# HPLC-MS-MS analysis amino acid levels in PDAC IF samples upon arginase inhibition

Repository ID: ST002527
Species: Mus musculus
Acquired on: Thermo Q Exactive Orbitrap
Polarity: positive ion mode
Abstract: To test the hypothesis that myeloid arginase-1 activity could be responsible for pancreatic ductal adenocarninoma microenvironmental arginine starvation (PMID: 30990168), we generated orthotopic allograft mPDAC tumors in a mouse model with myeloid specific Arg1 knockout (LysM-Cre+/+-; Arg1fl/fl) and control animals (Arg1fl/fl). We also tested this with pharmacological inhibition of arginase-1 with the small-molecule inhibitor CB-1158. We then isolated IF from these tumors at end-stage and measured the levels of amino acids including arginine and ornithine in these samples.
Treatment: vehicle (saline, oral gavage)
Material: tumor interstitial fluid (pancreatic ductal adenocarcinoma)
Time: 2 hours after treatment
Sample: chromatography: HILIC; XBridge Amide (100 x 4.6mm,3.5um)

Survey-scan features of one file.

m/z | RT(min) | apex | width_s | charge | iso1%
147.0841 | 8.80 | 4.1e5 | 10 | - | -
176.1278 | 8.80 | 2.6e5 | 12 | - | -
147.0973 | 8.80 | 2.2e5 | 10 | - | -
224.1251 | 8.80 | 1.9e5 | 9 | - | -
182.0809 | 8.80 | 1.9e5 | 19 | - | -
143.0483 | 8.80 | 1.3e5 | 6 | - | -
353.0827 | 8.80 | 8.5e4 | 9 | - | -
195.0028 | 8.80 | 5.7e4 | 7 | - | -
101.0708 | 8.83 | 9.2e5 | 13 | - | -
205.1295 | 8.83 | 5.8e5 | 9 | - | -
86.0963 | 8.83 | 5.5e5 | 29 | - | -
130.0548 | 8.83 | 5.3e5 | 10 | - | -
261.1443 | 8.83 | 4.5e5 | 7 | - | -
229.1178 | 8.83 | 3.7e5 | 12 | - | -
207.9978 | 8.83 | 3.4e5 | 14 | - | -
131.0469 | 8.83 | 2.6e5 | 10 | - | -
191.0399 | 8.83 | 2.5e5 | 10 | - | -
190.1182 | 8.83 | 2.4e5 | 9 | - | -
222.1444 | 8.83 | 2.3e5 | 7 | - | -
87.0440 | 8.83 | 2.3e5 | 12 | - | -
106.0861 | 8.83 | 2.2e5 | 19 | - | -
60.0809 | 8.83 | 1.8e5 | 17 | - | -
152.1410 | 8.83 | 1.7e5 | 10 | - | -
130.0669 | 8.83 | 1.4e5 | 9 | - | -
158.1650 | 8.83 | 1.3e5 | 20 | - | -
393.2853 | 8.83 | 9.9e4 | 10 | - | -
214.2526 | 8.83 | 9.6e4 | 36 | - | -
69.0447 | 8.83 | 9.2e4 | 7 | - | -
77.0721 | 8.83 | 6.5e4 | 13 | - | -
362.1313 | 8.85 | 7.4e5 | 7 | 1 | 15
431.1180 | 8.85 | 4.6e5 | 9 | - | -
144.0655 | 8.85 | 4.5e5 | 13 | - | -
174.1486 | 8.85 | 2.8e5 | 10 | - | -
469.0742 | 8.85 | 2.1e5 | 7 | - | -
167.0215 | 8.85 | 2.0e5 | 9 | - | -
245.0439 | 8.85 | 1.1e5 | 6 | - | -
130.0580 | 8.85 | 1.1e5 | 7 | - | -
130.1038 | 8.85 | 1.1e5 | 10 | - | -
135.9770 | 8.85 | 8.8e4 | 12 | - | -
141.0657 | 8.85 | 6.7e4 | 19 | - | -
142.0860 | 8.85 | 6.0e4 | 17 | - | -
171.1125 | 8.85 | 5.4e4 | 9 | - | -
118.0790 | 8.88 | 5.7e5 | 14 | - | -
110.0711 | 8.88 | 2.7e5 | 13 | - | -
88.0756 | 8.88 | 2.1e5 | 32 | - | -
369.0565 | 8.88 | 2.0e5 | 9 | - | -
225.9699 | 8.88 | 1.2e5 | 25 | - | -
157.0736 | 8.88 | 1.1e5 | 13 | - | -
229.9857 | 8.88 | 9.6e4 | 10 | - | -
277.1041 | 8.88 | 9.3e4 | 16 | - | -
175.1100 | 8.88 | 8.2e4 | 13 | - | -
276.1912 | 8.88 | 8.1e4 | 6 | - | -
346.0458 | 8.88 | 6.7e4 | 7 | - | -
223.9718 | 8.90 | 6.2e5 | 17 | - | -
245.2332 | 8.90 | 5.6e5 | 10 | - | -
193.9824 | 8.90 | 4.2e5 | 10 | - | -
276.0003 | 8.90 | 3.8e5 | 10 | - | -
88.0392 | 8.90 | 2.8e5 | 9 | - | -
260.0525 | 8.90 | 2.4e5 | 13 | - | -
393.9806 | 8.90 | 2.3e5 | 6 | - | -
116.0341 | 8.90 | 2.0e5 | 12 | - | -
462.9671 | 8.90 | 1.9e5 | 6 | - | -
129.1385 | 8.90 | 1.8e5 | 10 | - | -
356.0248 | 8.90 | 1.8e5 | 6 | - | -
208.0479 | 8.90 | 1.4e5 | 7 | - | -
239.1724 | 8.90 | 1.3e5 | 9 | - | -
380.9489 | 8.90 | 1.3e5 | 6 | - | -
211.2729 | 8.90 | 1.3e5 | 6 | - | -
74.0236 | 8.90 | 1.1e5 | 10 | - | -
92.0462 | 8.90 | 8.4e4 | 9 | - | -
475.9982 | 8.90 | 8.3e4 | 6 | - | -
407.0120 | 8.90 | 8.3e4 | 7 | - | -
249.1078 | 8.90 | 7.8e4 | 6 | - | -
396.1742 | 8.92 | 3.2e5 | 7 | - | -
161.1301 | 8.92 | 3.1e5 | 7 | - | -
219.0624 | 8.92 | 1.7e5 | 13 | - | -
441.0553 | 8.92 | 1.5e5 | 7 | - | -
403.0994 | 8.92 | 1.5e5 | 7 | - | -
237.9873 | 8.92 | 1.4e5 | 7 | - | -
472.0861 | 8.92 | 1.4e5 | 9 | - | -
96.9271 | 8.92 | 1.4e5 | 6 | - | -
216.9649 | 8.92 | 1.4e5 | 7 | - | -
99.0552 | 8.92 | 1.2e5 | 19 | - | -
298.0081 | 8.92 | 1.2e5 | 10 | - | -
215.2226 | 8.92 | 1.1e5 | 9 | - | -
434.1303 | 8.92 | 9.8e4 | 6 | - | -
116.0295 | 8.92 | 9.3e4 | 7 | - | -
178.0585 | 8.92 | 8.9e4 | 9 | - | -
233.0782 | 8.92 | 6.4e4 | 9 | - | -
214.9666 | 8.95 | 7.7e5 | 10 | - | -
124.9998 | 8.95 | 4.2e5 | 6 | - | -
428.0238 | 8.95 | 2.3e5 | 9 | - | -
361.2312 | 8.95 | 1.6e5 | 10 | - | -
231.9381 | 8.95 | 9.6e4 | 6 | - | -
166.0972 | 8.95 | 9.2e4 | 14 | - | -
418.9051 | 8.95 | 6.8e4 | 6 | - | -
62.0602 | 8.97 | 9.1e5 | 26 | - | -
117.0842 | 8.97 | 5.3e5 | 13 | - | -
139.0153 | 8.97 | 4.4e5 | 7 | - | -
87.0552 | 8.97 | 1.6e5 | 12 | - | -
